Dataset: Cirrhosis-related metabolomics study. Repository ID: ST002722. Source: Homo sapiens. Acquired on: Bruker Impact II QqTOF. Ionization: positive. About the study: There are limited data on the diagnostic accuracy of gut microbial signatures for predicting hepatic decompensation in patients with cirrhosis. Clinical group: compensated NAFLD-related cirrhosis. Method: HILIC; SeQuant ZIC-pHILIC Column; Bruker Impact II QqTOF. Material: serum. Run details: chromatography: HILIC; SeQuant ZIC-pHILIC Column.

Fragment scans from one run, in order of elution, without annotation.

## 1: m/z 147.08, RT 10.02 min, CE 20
Tall (> 30 %): 84.05 130.05

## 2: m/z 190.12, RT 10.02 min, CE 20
Tall (> 30 %): 84.08

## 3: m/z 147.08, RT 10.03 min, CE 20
Tall (> 30 %): 84.05 130.06

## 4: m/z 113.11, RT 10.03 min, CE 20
Tall (> 30 %): 113.11 70.07

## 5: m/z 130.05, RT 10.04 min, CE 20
Tall (> 30 %): 86.10 83.06

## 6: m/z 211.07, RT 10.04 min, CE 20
Tall (> 30 %): 72.08 90.06 120.07 123.02 90.10 197.10

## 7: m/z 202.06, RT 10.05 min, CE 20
Tall (> 30 %): 85.03 101.01 119.02 | Medium (5–30 %): 137.04

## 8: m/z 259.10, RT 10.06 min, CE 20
Tall (> 30 %): 127.05 159.06 81.05 141.04

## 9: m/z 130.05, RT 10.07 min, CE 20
Tall (> 30 %): 84.05 | Medium (5–30 %): 86.10 83.06

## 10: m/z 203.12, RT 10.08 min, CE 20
Tall (> 30 %): 85.03 119.02 | Medium (5–30 %): 101.01

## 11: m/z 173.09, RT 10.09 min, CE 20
Tall (> 30 %): 118.09

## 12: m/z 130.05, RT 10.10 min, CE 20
Tall (> 30 %): 84.05 | Medium (5–30 %): 130.06 86.10 85.05 | Short (≤ 5 %): 72.08

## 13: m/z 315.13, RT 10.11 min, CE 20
Tall (> 30 %): 169.06 168.08 | Medium (5–30 %): 152.04 151.05 95.06 169.08

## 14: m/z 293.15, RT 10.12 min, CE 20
Tall (> 30 %): 147.08 130.05 | Medium (5–30 %): 84.05 148.09 | Short (≤ 5 %): 131.06 101.07

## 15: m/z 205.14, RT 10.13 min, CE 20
Tall (> 30 %): 85.03

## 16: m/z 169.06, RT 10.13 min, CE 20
Tall (> 30 %): 95.06 124.09 | Medium (5–30 %): 96.07

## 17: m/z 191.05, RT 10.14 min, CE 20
Tall (> 30 %): 137.07

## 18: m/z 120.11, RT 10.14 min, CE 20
Tall (> 30 %): 74.06 | Medium (5–30 %): 102.06 118.09

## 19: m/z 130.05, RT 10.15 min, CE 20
Tall (> 30 %): 84.05 | Medium (5–30 %): 130.05 | Short (≤ 5 %): 85.05 85.03

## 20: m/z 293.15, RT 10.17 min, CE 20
Tall (> 30 %): 147.08 130.05 | Medium (5–30 %): 84.05 101.08 148.09 | Short (≤ 5 %): 131.06

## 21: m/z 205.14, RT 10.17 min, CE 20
Tall (> 30 %): 85.03

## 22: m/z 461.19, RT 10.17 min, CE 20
Tall (> 30 %): 315.12 169.06 | Medium (5–30 %): 147.08 337.10

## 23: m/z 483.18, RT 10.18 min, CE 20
Tall (> 30 %): 337.10 191.05

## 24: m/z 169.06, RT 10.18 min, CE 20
Tall (> 30 %): 95.06 124.09 | Medium (5–30 %): 96.07 83.06 109.08

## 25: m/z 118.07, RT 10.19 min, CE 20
Tall (> 30 %): 74.06 118.09 72.06

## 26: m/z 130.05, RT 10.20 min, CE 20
Tall (> 30 %): 84.05 | Medium (5–30 %): 130.06 85.03 85.05

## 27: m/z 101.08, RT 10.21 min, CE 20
Tall (> 30 %): 84.05

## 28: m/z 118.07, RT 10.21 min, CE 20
Tall (> 30 %): 74.06 72.06 | Medium (5–30 %): 118.09 73.04 118.07 76.04

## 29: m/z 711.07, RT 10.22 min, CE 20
Tall (> 30 %): 338.06 340.05 336.06 444.06 446.06 499.06 391.06 497.07 | Medium (5–30 %): 177.05 393.06 179.05 501.06 448.06 389.06 285.05 342.05 552.07 71.04

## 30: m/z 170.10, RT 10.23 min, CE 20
Tall (> 30 %): 95.06 124.09 | Medium (5–30 %): 168.08 96.07 83.06 170.10 97.08

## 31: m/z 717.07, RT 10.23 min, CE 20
Tall (> 30 %): 340.05 342.05 338.06 448.06 446.06 501.06 179.05 393.06 | Medium (5–30 %): 503.06 395.06 450.06 344.05 499.06 181.04 177.05 287.05 391.06 554.07

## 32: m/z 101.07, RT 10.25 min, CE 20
Tall (> 30 %): 84.05

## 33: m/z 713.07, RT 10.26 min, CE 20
Tall (> 30 %): 338.06 340.05 446.06 499.06 179.05 393.06 177.05 391.06 444.06 501.06 | Medium (5–30 %): 336.06 448.06 342.05 497.07 395.05 553.07 71.04 552.07

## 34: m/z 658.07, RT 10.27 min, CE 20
Tall (> 30 %): 340.06 338.05

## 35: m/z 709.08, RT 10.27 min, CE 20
Tall (> 30 %): 338.06 336.06 444.06 177.05 391.06 340.05 497.07 499.06 446.06 | Medium (5–30 %): 179.05 442.07 389.06 393.06 495.07 71.04 551.07 418.56 552.07

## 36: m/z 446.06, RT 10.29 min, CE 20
Tall (> 30 %): 179.05 177.05

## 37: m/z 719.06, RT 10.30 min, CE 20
Tall (> 30 %): 342.05 340.05 448.06 450.06 395.06 503.06 501.06 338.06 | Medium (5–30 %): 344.05 393.06 179.05 397.05 505.06 446.06 287.05 181.04 452.05 177.05

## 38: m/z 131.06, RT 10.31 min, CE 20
Tall (> 30 %): 84.05 | Medium (5–30 %): 71.06 85.05 88.09 | Short (≤ 5 %): 85.03

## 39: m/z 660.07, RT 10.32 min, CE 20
Tall (> 30 %): 338.06 340.05

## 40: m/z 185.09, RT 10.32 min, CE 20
Tall (> 30 %): 85.03 121.07

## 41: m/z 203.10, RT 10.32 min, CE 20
Tall (> 30 %): 85.03 126.03 107.05 76.04 93.07

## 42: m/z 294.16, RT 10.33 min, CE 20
Tall (> 30 %): 276.15 147.08 230.14 130.05 | Medium (5–30 %): 258.14 86.10 167.08 185.09 88.04 277.15 139.08 132.11 212.13 97.03 161.07 76.04 127.04 85.03

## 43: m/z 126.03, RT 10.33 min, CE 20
Tall (> 30 %): 126.03 84.05 108.02 71.06

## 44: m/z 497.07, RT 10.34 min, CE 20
Tall (> 30 %): 184.08 104.11 177.05 497.35

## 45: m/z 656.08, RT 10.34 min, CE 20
Tall (> 30 %): 338.06

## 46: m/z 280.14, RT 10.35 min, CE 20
Tall (> 30 %): 262.13 216.13 72.08 | Medium (5–30 %): 244.12 150.08 198.12 118.09 84.08 130.09 263.14 260.12 73.03

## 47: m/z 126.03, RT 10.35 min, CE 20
Tall (> 30 %): 126.03 71.06 108.02 84.05

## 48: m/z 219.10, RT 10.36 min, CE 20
Tall (> 30 %): 84.05 90.06 121.07 139.08 | Medium (5–30 %): 130.05 167.08 85.03 156.07 149.07 107.05 79.06 93.07 185.09 125.06 76.04

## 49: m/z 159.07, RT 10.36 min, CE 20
Tall (> 30 %): 71.05 113.06 70.07

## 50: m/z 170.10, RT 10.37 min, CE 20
Tall (> 30 %): 124.09 95.06 | Medium (5–30 %): 96.07 83.06 168.08 170.10 109.08 97.08 68.05 125.09

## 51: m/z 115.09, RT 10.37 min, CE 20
Tall (> 30 %): 70.07 | Medium (5–30 %): 115.09 113.11

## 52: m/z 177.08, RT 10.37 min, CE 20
Tall (> 30 %): 70.07 71.05 113.08 113.06 159.08 | Medium (5–30 %): 123.05 141.06 67.06 95.05 116.07 114.06

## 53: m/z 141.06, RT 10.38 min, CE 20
Tall (> 30 %): 126.03 | Medium (5–30 %): 71.05 67.06 95.05 108.02 113.06

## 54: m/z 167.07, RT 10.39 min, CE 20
Tall (> 30 %): 95.06 124.09 | Medium (5–30 %): 120.09 96.07

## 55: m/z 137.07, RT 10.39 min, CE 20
Tall (> 30 %): 137.08 94.07

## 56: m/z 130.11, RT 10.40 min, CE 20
Tall (> 30 %): 71.06 130.11 | Medium (5–30 %): 85.05 88.09 84.05 113.09 68.03 74.03

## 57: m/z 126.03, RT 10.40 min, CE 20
Tall (> 30 %): 126.03 108.02 | Medium (5–30 %): 71.06 85.05

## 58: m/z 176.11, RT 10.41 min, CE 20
Tall (> 30 %): 70.07 113.08 159.08 | Medium (5–30 %): 113.06 71.05 123.05 116.07 141.06 67.06 | Short (≤ 5 %): 114.06 95.05 115.09 160.08 114.08 71.07

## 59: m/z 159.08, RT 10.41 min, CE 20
Tall (> 30 %): 70.07 113.07 71.05 | Medium (5–30 %): 113.07

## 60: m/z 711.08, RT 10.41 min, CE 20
Tall (> 30 %): 338.06 340.05 444.06 177.05 446.06 336.06 391.06 499.06 179.05 393.06 497.07 | Medium (5–30 %): 501.06 552.07 418.56 448.06 71.04 342.05 553.07
